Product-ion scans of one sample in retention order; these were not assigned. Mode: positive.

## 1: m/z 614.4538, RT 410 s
99.0424 4
105.0346 3
117.0903 7
118.0971 3
127.1457 3
133.0840 25
177.0882 7
177.1093 39
178.1099 4
183.2095 7
221.1367 16
227.1337 3
227.2348 7
265.1650 7
271.2603 8
309.1917 3
315.2875 14
327.1974 6
337.1045 4
347.3168 3
359.3074 4
365.1397 3
371.2254 8
372.2319 4
378.2014 4
397.2402 3
403.3419 4
415.2482 39
416.2589 9
417.2436 3
450.2100 3
553.4288 5
597.4559 100
598.4576 43
599.4622 12
600.4709 3

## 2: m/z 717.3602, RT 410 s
103.0795 12
107.0851 11
111.0424 19
165.0874 11
177.0869 16
201.1125 15
217.1060 12
229.0654 11
248.0106 11
273.1718 23
277.2155 16
295.1565 21
295.2125 11
309.2114 11
319.1950 11
341.2779 11
343.1389 12
351.2538 21
379.1959 15
405.1922 11
423.1909 19
473.1612 11
474.2755 49
495.2501 62
496.2579 12
497.2561 23
513.2644 100
514.2651 45
515.2658 19
577.2322 15
646.4774 13
667.4854 12
671.3022 12
685.5219 13
697.4122 14
715.4451 16

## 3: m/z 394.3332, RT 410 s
109.0986 4
113.1306 7
117.0903 3
121.1019 5
127.1440 3
133.0858 23
134.0895 3
142.1663 3
145.0994 3
150.0237 3
151.0948 8
169.1929 3
175.1503 3
177.0909 7
177.1116 7
183.2087 5
185.0805 4
185.1238 3
195.1206 100
196.1228 11
197.1281 3
227.2396 3
252.1828 3
255.0069 3
257.0046 3
271.2593 4
318.2437 4
326.1519 3
342.0900 3
353.1783 3
353.7639 3
354.9802 3
377.3235 69
378.3272 25
379.3253 3
391.6898 3

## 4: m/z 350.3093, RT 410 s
90.0593 7
98.1028 10
107.0697 6
113.1314 10
132.0895 9
133.0829 19
134.0970 7
151.0947 100
152.1031 7
183.2114 12
199.1375 7
209.1644 8
217.1610 7
217.9674 7
225.1375 6
241.1516 10
243.1657 12
265.1932 7
271.2658 12
331.0677 6
332.2191 6
333.2964 32
334.3000 10
336.3120 7
345.1637 6
348.2002 12

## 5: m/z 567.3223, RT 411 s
89.0584 4
125.1299 4
130.0569 4
131.0678 4
133.0840 17
177.1112 13
181.0617 4
183.2101 7
195.1207 4
202.1112 4
203.0818 4
203.1640 5
221.1407 4
228.2387 4
237.2251 4
265.1689 7
271.2621 5
273.1683 4
309.1852 8
315.2840 6
326.1949 5
327.2515 7
327.3090 4
353.2125 5
357.2275 4
371.2270 43
372.2293 6
406.7647 4
412.0788 4
440.2927 4
458.3331 4
509.4030 4
553.4286 100
554.4343 17
561.6741 4
565.3339 5

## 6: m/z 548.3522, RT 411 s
101.0571 23
102.0618 2
111.0436 19
112.0449 2
129.0531 8
130.0555 2
183.0967 4
201.1104 35
202.1147 4
219.1229 3
241.1764 5
241.2135 3
255.1563 2
255.1953 5
273.1676 75
274.1711 10
275.1712 5
291.1804 3
313.2356 100
314.2395 22
328.2525 4
329.1628 6
331.1548 2
331.2491 8
401.2151 51
402.2184 13
403.2231 3
419.2246 2
420.2160 2
441.2807 2
459.2929 4
513.3397 29
514.3434 8
515.3448 3
531.3500 23
532.3525 12

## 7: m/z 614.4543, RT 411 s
131.0845 7
133.0847 25
141.1253 4
146.0927 4
157.0791 4
161.1215 4
177.1105 25
178.1098 6
183.2083 10
216.1047 4
219.1208 7
221.1369 17
239.1425 4
257.0685 4
265.1632 6
266.1708 5
271.2633 15
283.1769 6
315.2883 11
327.2012 4
337.1696 4
339.0816 4
353.2109 6
372.2285 5
415.2503 24
416.2563 10
421.2058 4
466.3918 7
509.3946 5
553.4351 4
577.5176 5
597.3895 5
597.4578 100
598.4598 27
599.4579 14
600.4451 4

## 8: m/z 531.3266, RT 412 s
101.0593 8
105.0367 4
109.1002 4
111.0425 15
112.0451 3
129.0524 13
130.0562 3
138.0973 2
147.0611 3
177.0888 4
179.1221 2
183.0989 3
201.1103 36
202.1157 5
218.1320 2
227.1228 3
229.0806 2
273.1671 66
274.1706 15
313.2352 100
314.2374 21
315.2410 3
327.1942 2
329.1609 3
329.2044 3
331.2458 5
332.2556 3
401.2150 58
402.2187 11
403.2230 4
511.4075 5
512.4117 2
513.3410 14
514.3432 4
528.4370 4
529.3141 5

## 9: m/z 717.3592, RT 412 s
129.0513 15
130.0536 15
152.1130 15
161.0711 17
163.0735 64
185.1104 15
201.1100 61
211.1416 15
213.0439 15
215.1297 15
241.1025 21
255.1606 15
273.1691 15
283.2626 23
295.1485 31
299.2387 15
305.0753 23
313.1628 16
337.1013 20
341.2712 32
355.2803 20
359.2708 33
366.1357 17
369.2608 23
421.2072 22
422.2179 20
473.2716 18
474.2749 33
495.2581 77
496.2578 47
513.2642 100
514.2660 29
515.2597 17
628.4755 17
645.4703 22
697.4213 30

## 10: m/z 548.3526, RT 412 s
101.0582 17
102.0622 4
105.0693 3
109.0974 4
111.0416 18
129.0527 16
183.0993 5
201.1102 35
202.1152 4
219.1202 6
241.1768 4
241.2207 3
272.7416 3
273.1670 74
274.1718 10
313.2352 100
314.2379 16
327.2525 3
328.2562 4
329.1557 4
330.1643 4
331.2446 5
337.1068 5
401.2155 51
402.2169 12
403.2173 4
419.2346 3
432.2330 3
441.2827 4
443.2978 3
459.2843 4
513.3418 24
514.3446 16
531.3532 26
532.3549 11
546.2936 4

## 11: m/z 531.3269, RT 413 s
101.0580 12
111.0442 16
112.0451 13
119.0867 13
123.0394 12
129.0540 27
132.0439 12
147.0724 12
160.0181 15
171.1167 12
173.1277 13
180.9468 14
189.1628 12
201.1115 28
240.9296 11
241.1118 11
241.1766 24
273.1683 70
274.1652 18
279.2051 13
295.1260 16
309.0684 12
313.2365 100
328.2036 12
329.2126 26
337.0967 14
390.2200 13
401.2158 42
402.2178 22
457.2616 13
511.4131 26
513.3418 24
514.3482 19
528.4381 17
529.3137 67
529.4367 19

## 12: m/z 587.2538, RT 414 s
101.0569 14
105.0313 46
105.0652 12
111.0433 13
123.0438 32
129.0522 13
130.0501 14
133.0877 12
134.9589 12
138.0996 13
149.1314 16
177.0904 100
178.0952 20
179.0955 13
181.0564 13
192.0724 14
233.0729 12
243.1530 14
244.1541 13
261.1617 13
263.1256 20
280.1426 12
305.1368 18
317.1844 12
377.1924 18
378.1964 18
379.1961 21
403.1441 12
416.2344 13
447.2790 13
463.2296 15
546.2190 16
568.3826 12
583.0588 17
584.3270 24
585.2683 12

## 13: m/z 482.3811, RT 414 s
105.0332 4
106.0334 3
117.0925 3
133.0842 20
134.0868 3
141.1116 3
141.1654 3
143.9833 2
157.1201 7
158.1245 2
177.0896 7
177.1100 22
183.2082 9
195.1187 3
221.1376 4
222.1431 2
227.1198 2
227.2348 2
239.1466 7
271.2604 4
272.2656 2
283.1733 58
283.2325 2
284.1768 9
285.1811 2
315.2872 6
316.2939 2
377.3307 3
399.3064 2
401.3167 2
412.1961 3
421.3481 3
447.3084 2
465.3765 100
466.3786 30
467.3884 8

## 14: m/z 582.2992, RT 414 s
99.0801 5
101.0629 6
105.0321 32
106.0354 9
111.0434 19
123.0437 8
125.0210 5
131.0155 5
143.1043 6
149.0610 5
171.0991 11
172.1193 7
177.0891 100
178.0908 22
179.0978 5
189.0424 5
191.1806 6
201.1133 5
225.0840 6
240.1587 5
243.1572 85
244.1609 9
263.1308 10
305.8366 5
333.2638 6
377.1948 74
378.1973 13
421.2141 12
443.2589 24
444.2665 13
483.2349 5
498.1067 6
546.2934 5
565.2963 24
565.3499 8
566.2985 10

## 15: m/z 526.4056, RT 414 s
89.0603 6
98.1029 5
111.1210 4
131.0678 5
133.0842 23
173.0910 4
177.1109 14
183.2111 4
185.2194 4
190.1183 4
191.1367 4
191.1779 4
195.1229 6
204.0862 5
221.1372 22
239.1451 6
271.2631 7
272.2657 6
283.1703 7
287.1776 4
309.1935 7
310.1965 6
315.2861 12
327.1988 60
328.2020 9
342.3330 4
364.2323 4
465.3704 5
489.3421 4
492.3814 4
509.4023 100
510.4072 39
511.4077 7
523.2151 7
524.2275 6
524.4144 7

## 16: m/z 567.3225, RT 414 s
102.0688 16
105.0329 34
106.0325 17
133.0808 17
142.9379 16
177.0886 69
178.0902 16
194.1971 15
211.2042 16
223.0900 15
243.1561 100
251.1957 15
260.1442 21
293.0631 15
311.2882 16
315.9109 15
329.1534 26
330.1750 16
331.1692 16
339.2097 15
371.2300 36
377.1939 63
378.1957 24
403.1322 16
403.2267 27
404.2267 15
423.3916 17
443.2616 21
459.2660 15
463.2798 19
547.3627 20
549.3600 16
553.4339 50
565.2669 17
565.3348 16
565.3936 16

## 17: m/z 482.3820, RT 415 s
97.0659 2
107.0862 2
131.0701 2
133.0844 17
137.0968 2
177.1112 11
183.2103 5
195.1222 4
206.0763 2
209.1184 2
221.1353 3
227.2347 4
236.1394 3
237.1120 2
239.1454 6
246.8723 3
265.1577 4
266.1720 2
271.2619 3
283.1733 67
284.1761 16
285.1837 4
299.1802 3
309.1752 3
315.2869 8
316.2856 3
345.2082 2
357.0699 2
377.1920 4
377.3264 4
420.6877 3
421.2180 3
421.3430 2
465.3759 100
466.3804 30
467.3832 6

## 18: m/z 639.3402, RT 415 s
113.0871 62
141.1182 75
177.1082 66
197.0445 62
199.1656 69
202.1169 69
222.0163 72
225.1287 78
227.1588 78
241.1363 88
243.9477 100
244.1651 62
261.1103 66
274.1683 62
295.2249 69
301.2816 69
311.2566 62
320.1584 72
333.1802 62
334.7680 84
339.1071 75
339.1694 72
355.2689 66
367.2055 66
385.1816 69
400.2879 66
421.2098 88
435.3193 91
443.3310 78
446.1065 66
447.2663 66
504.2488 66
521.2839 69
549.2993 100
636.2948 72
636.3878 81

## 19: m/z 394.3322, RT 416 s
99.0425 2
110.9911 2
123.0415 2
127.1485 2
133.0844 16
134.0872 2
136.9711 2
141.1300 2
148.0674 2
149.0925 2
151.0965 6
166.8497 2
177.1087 16
178.1119 2
183.2114 7
193.0960 2
195.1206 100
195.1652 2
196.1234 8
201.1127 2
227.1019 2
247.0817 2
251.1548 2
267.1590 2
271.2596 3
273.1566 2
295.2352 2
327.2409 2
353.1585 2
353.1884 2
358.2845 2
377.3239 51
378.3288 10
378.3835 2
379.3233 3
381.2702 2

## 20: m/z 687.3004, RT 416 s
95.0841 51
111.0435 56
117.0667 51
119.0866 51
141.1112 61
141.1584 71
143.1017 51
144.1074 49
171.1114 59
177.0950 49
178.0924 49
179.1115 51
183.2002 49
201.1317 78
207.1566 54
221.1255 49
225.0929 49
227.1558 59
228.1277 63
267.0323 49
279.2315 68
281.2484 54
314.0479 59
337.0951 93
349.2204 59
389.1092 56
421.2221 80
443.2725 56
444.3112 51
503.3474 51
525.3774 51
553.2485 59
669.4948 100
683.3794 51
684.1748 54
685.4102 61

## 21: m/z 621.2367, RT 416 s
105.0331 76
109.0995 11
123.0393 19
125.0633 11
133.0968 11
163.0737 100
164.0794 20
177.0857 25
177.1214 12
179.0979 13
197.0110 13
201.1110 14
221.1133 43
223.1256 11
235.0622 12
275.0765 12
281.1384 13
292.1585 11
321.1070 13
339.0889 12
369.1291 27
377.1942 15
378.2095 20
379.2135 12
381.3401 12
417.3140 13
422.2265 13
427.1431 12
427.1801 27
427.3432 14
516.6642 12
565.3889 11
606.4474 11
618.2807 22
619.2793 13
619.4349 70

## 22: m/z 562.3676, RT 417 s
101.0580 21
102.0607 5
111.0440 16
127.1440 5
129.0537 29
147.0639 5
183.0993 6
201.1106 43
255.1944 58
256.1959 11
257.2040 5
273.1687 13
273.2046 41
274.2130 5
327.2524 75
328.2557 12
329.1575 31
329.2595 6
330.1597 9
345.2614 45
346.2691 6
401.2157 46
402.2175 13
415.2250 5
437.2880 7
455.2978 26
456.3022 7
473.3087 100
474.3122 39
475.3181 5
527.3536 5
528.3615 5
545.3643 30
545.4433 6
546.3752 13
547.3673 5

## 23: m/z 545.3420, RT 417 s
97.0659 9
101.0580 42
105.0689 12
107.0882 8
109.0995 8
111.0432 28
129.0524 55
147.0644 11
177.0884 30
183.0988 22
201.1101 43
202.1136 15
205.1195 29
255.1939 100
256.1989 12
273.1689 16
273.2032 36
299.2593 9
310.9165 8
311.1406 10
317.1808 18
327.2517 94
328.2540 36
329.1580 38
330.1516 21
331.1620 16
345.2583 42
346.2681 10
377.1938 10
401.2144 47
402.2166 10
437.2878 15
455.2994 14
473.3085 27
474.3078 19
507.3564 16

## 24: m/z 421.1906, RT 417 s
105.0325 58
106.0340 11
107.0163 10
123.0382 12
133.0831 12
177.0890 100
178.0914 24
179.0982 10
180.1026 10
190.9608 11
195.0902 10
196.1246 10
205.1071 13
205.9993 12
217.0863 15
220.1126 11
239.1030 10
253.7831 10
272.1508 11
281.0491 74
282.0636 16
295.1361 10
311.2566 14
324.1051 13
354.1868 11
362.2770 10
373.2383 17
374.2437 18
377.3231 17
383.3110 10
385.2529 11
397.2776 12
401.2184 10
404.3266 15
419.2292 11
419.2837 18

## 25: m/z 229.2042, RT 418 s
89.0585 25
97.0659 25
103.0748 100
104.0771 28
107.0842 23
107.9541 25
117.0903 60
118.0929 30
125.0931 43
131.1083 24
135.1137 30
139.1076 27
139.1460 25
142.9641 27
145.0924 23
145.1202 65
147.1134 25
149.0619 25
149.1279 27
153.1329 24
159.1381 31
167.1838 32
169.1277 30
171.1374 27
173.0596 30
174.1520 24
178.1443 23
180.0680 25
181.9484 28
191.1469 23
191.1790 36
192.1833 23
193.0849 26
193.1706 26
209.1941 24
213.1804 24

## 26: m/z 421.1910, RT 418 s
97.1129 7
105.0321 100
106.0354 7
114.9681 6
116.0471 6
117.0710 6
123.0411 10
126.9827 6
133.0865 5
148.9882 5
149.0240 15
151.0727 6
161.1367 6
167.0450 6
167.0989 6
177.0894 61
178.0939 17
179.1042 7
215.0247 7
217.1582 5
218.0699 5
227.1588 5
230.1079 6
239.1500 8
251.0430 9
263.9774 6
275.2064 6
281.0528 50
282.0537 6
282.1060 6
325.2819 5
331.2163 6
347.1429 6
370.2751 6
383.3344 6
402.7730 7

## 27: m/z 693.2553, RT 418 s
105.0327 50
106.0341 16
119.0779 16
123.0783 18
131.0838 16
149.0597 100
150.0627 28
163.0808 17
177.0910 72
178.0912 26
184.0711 17
221.1374 19
235.1720 16
251.0461 51
306.2088 20
337.0988 42
345.1284 29
349.1615 30
352.2158 19
361.1864 18
365.1299 22
381.2569 24
393.2853 20
395.2751 59
396.2760 30
415.1851 25
422.3164 20
433.2047 17
512.9968 19
517.6590 17
550.2653 17
571.2493 29
689.2827 22
689.3313 36
690.3268 24
691.3320 27

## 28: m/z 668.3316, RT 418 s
105.0313 31
106.0354 12
111.0432 22
123.0413 9
129.0535 9
129.0892 62
130.0942 9
149.0576 40
153.0659 7
155.0736 7
167.0809 7
177.0908 100
178.0910 15
245.1323 8
267.1558 7
285.1646 9
325.1962 9
329.1935 49
330.1980 15
338.1060 7
349.1599 28
365.1411 8
377.1925 76
378.1947 17
379.2059 8
381.1926 8
388.2352 7
401.2116 9
421.2056 10
457.2360 25
505.2358 9
529.2972 11
549.2611 9
577.2986 12
578.3063 8
651.3401 8

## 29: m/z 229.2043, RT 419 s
93.0690 13
96.0851 13
97.0980 23
101.0583 22
103.0740 100
107.0853 15
109.1001 29
110.1027 15
111.0771 25
111.1147 16
115.0725 17
117.0895 83
121.0988 28
123.1175 15
124.1168 13
125.0944 40
125.1316 21
130.0909 13
131.1046 42
132.1094 23
135.1156 32
139.1085 40
145.1180 49
149.0578 27
149.1286 36
159.1352 29
160.1412 33
163.1595 13
173.1517 34
174.1599 18
177.1511 22
181.1554 13
187.1652 22
191.1772 37
209.1876 49
211.1965 14

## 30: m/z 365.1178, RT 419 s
105.0305 4
106.0375 4
107.0389 4
118.0820 3
135.1183 4
142.0716 3
147.0097 3
149.0230 4
149.1290 3
152.0596 5
154.0712 3
155.1391 3
171.0776 3
174.9904 4
175.0137 3
179.0556 4
195.9771 4
205.0985 4
209.0955 4
243.0944 8
248.1924 3
251.0445 100
252.0464 16
263.0608 4
269.0504 4
278.0943 4
285.1342 4
303.1366 5
319.1526 4
323.1124 3
325.2004 3
328.2587 3
339.1676 6
347.3158 5
363.1741 3
363.2172 3

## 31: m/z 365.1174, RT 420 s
95.0841 8
98.9752 8
105.0265 9
138.9771 9
147.1133 7
150.9774 7
151.0507 7
159.1125 9
163.0807 10
171.1166 9
175.0148 9
175.1478 8
176.1438 8
177.0896 8
202.1508 12
206.0306 8
217.1904 12
225.0303 7
231.1495 9
235.1994 9
243.0960 12
251.0456 100
252.0491 23
283.0217 9
285.1211 8
286.2854 8
308.7537 9
319.1608 8
325.1976 8
341.1935 9
342.2027 9
347.3152 14
349.2575 8
349.3281 9
363.1713 8
363.2994 8

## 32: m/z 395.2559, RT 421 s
89.0594 5
95.0879 6
105.0317 8
106.9360 5
107.0800 7
111.1147 6
113.1315 5
123.0459 6
129.0544 5
133.0844 23
141.1631 9
145.1019 6
151.0947 6
163.1416 7
177.0878 17
177.1089 10
178.0620 5
178.1181 5
183.2121 10
187.1066 7
193.0158 5
195.1213 100
196.1232 12
252.0479 11
256.1322 6
270.1243 5
289.2737 9
291.0364 5
295.2488 5
324.6672 5
334.3026 5
337.6735 6
349.1795 5
375.1726 5
377.3233 54
378.3260 16

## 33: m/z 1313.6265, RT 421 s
111.0423 24
112.0429 12
129.0537 12
201.1099 100
202.1145 46
255.1577 49
256.1562 13
273.1661 45
274.1711 22
391.3043 11
395.3300 11
401.2133 68
402.2165 45
403.2193 19
473.2760 26
475.2826 11
641.3156 15
642.3295 12
673.3726 16
674.3779 17
695.3544 14
841.4190 43
842.4155 20
873.4934 12
895.4707 28
896.4534 12
898.4720 12
1041.5204 22
1275.7097 14
1277.5640 11
1291.7256 11
1293.7107 16
1308.7384 34
1309.7316 61
1310.7394 52
1311.7345 29

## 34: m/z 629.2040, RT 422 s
99.0463 18
101.0603 21
105.0312 73
111.0434 29
127.1439 19
133.0853 34
155.0919 18
163.0723 26
164.0768 19
165.0798 19
177.0874 75
178.0944 27
188.1059 21
283.0910 35
291.1347 86
293.1344 30
311.1898 19
315.1232 18
333.1691 25
337.1026 31
338.1030 19
355.2762 20
371.7836 18
377.1910 48
378.1993 25
393.7990 22
413.1005 19
430.3703 37
441.3465 19
464.2343 21
493.2299 19
505.2429 28
523.2579 30
613.2819 21
626.4446 25
627.2192 100

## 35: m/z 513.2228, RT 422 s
74.9630 4
89.0077 4
91.0499 5
101.0589 4
105.0317 36
106.0354 3
112.0829 3
119.0475 34
124.0425 4
135.1205 4
143.0130 6
155.0770 4
171.9784 4
177.0891 95
178.0923 9
191.1048 100
192.1083 20
193.1069 4
197.1113 3
205.7680 4
277.1058 4
299.0493 4
317.1791 4
323.2535 4
341.0832 4
355.2744 4
376.1628 4
376.9266 3
377.1935 42
378.2054 7
391.2052 13
392.2178 9
395.3616 4
399.2413 4
472.3528 4
480.3673 4

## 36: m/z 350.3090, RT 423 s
103.0472 8
107.0738 10
111.1161 9
127.1455 6
128.9821 8
133.0845 37
135.0812 7
135.0974 8
141.1748 8
151.0952 100
152.1002 28
157.0566 9
159.0762 14
183.2075 14
199.1992 9
257.2437 7
259.0901 7
271.2569 13
315.2902 10
329.1460 7
333.2963 60
334.3008 27
348.1917 7

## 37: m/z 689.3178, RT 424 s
105.0326 71
109.1036 15
111.0484 19
112.0451 15
112.0830 15
123.0407 28
155.0681 31
177.0876 100
199.1741 20
210.0914 16
231.0770 17
245.1323 15
263.2318 15
307.2062 19
311.2518 23
313.1694 18
337.1018 48
343.1827 25
345.1992 15
349.1675 19
365.1302 33
366.1415 47
377.1939 31
377.2718 15
378.1937 41
386.3943 23
395.2698 15
395.3709 19
449.3754 18
495.3417 15
510.1907 15
549.2666 22
685.4001 26
686.3004 19
686.4004 27
687.3946 16

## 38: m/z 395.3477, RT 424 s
105.0350 16
105.0675 22
107.0827 23
119.0839 23
125.1331 14
131.0845 28
133.0852 30
133.0975 29
137.1290 14
143.0821 19
145.0997 81
147.1141 17
159.1137 39
160.1152 16
163.1423 15
165.1617 20
173.1326 24
177.0919 24
195.1221 100
196.1248 25
201.1628 15
213.1609 39
214.1702 17
215.1750 15
227.1199 17
227.1723 21
251.0409 24
255.2116 20
275.0909 15
275.2708 22
289.2860 27
301.2895 21
377.3243 84
378.3324 15
379.3355 18
380.2422 15

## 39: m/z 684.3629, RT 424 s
105.0315 44
106.0344 8
111.0412 11
123.0454 10
145.1211 7
149.0683 8
173.0797 7
177.0891 70
177.1691 7
178.0898 9
201.1111 12
251.0477 7
297.0177 7
311.2578 7
333.2275 7
337.1064 11
343.1796 8
345.2280 17
346.2288 10
365.1341 100
366.1355 28
367.1407 10
368.3861 8
377.1939 43
378.2010 20
385.2285 7
386.3908 20
387.4008 10
401.0950 8
417.2147 17
505.2475 9
546.3340 10
549.2683 36
550.2759 12
681.3801 71
682.3813 27

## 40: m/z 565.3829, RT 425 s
111.0414 58
124.0759 40
129.0542 51
133.0808 46
134.0896 33
143.0687 33
144.1170 36
157.0867 32
177.1100 57
181.1368 32
196.0941 50
201.1085 57
206.1221 35
210.0799 32
217.1495 35
273.1674 46
274.2376 42
295.1431 32
319.2415 36
327.2517 85
353.2147 39
365.1323 53
438.8092 32
442.3188 32
527.3630 42
528.3550 57
545.3600 60
546.3713 46
548.3973 36
556.8922 100
557.4019 61
557.8992 50
559.3656 61
562.4009 82
563.3387 35
563.3931 94

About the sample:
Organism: Homo sapiens
MS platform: maXis
Material: skin swab
Title: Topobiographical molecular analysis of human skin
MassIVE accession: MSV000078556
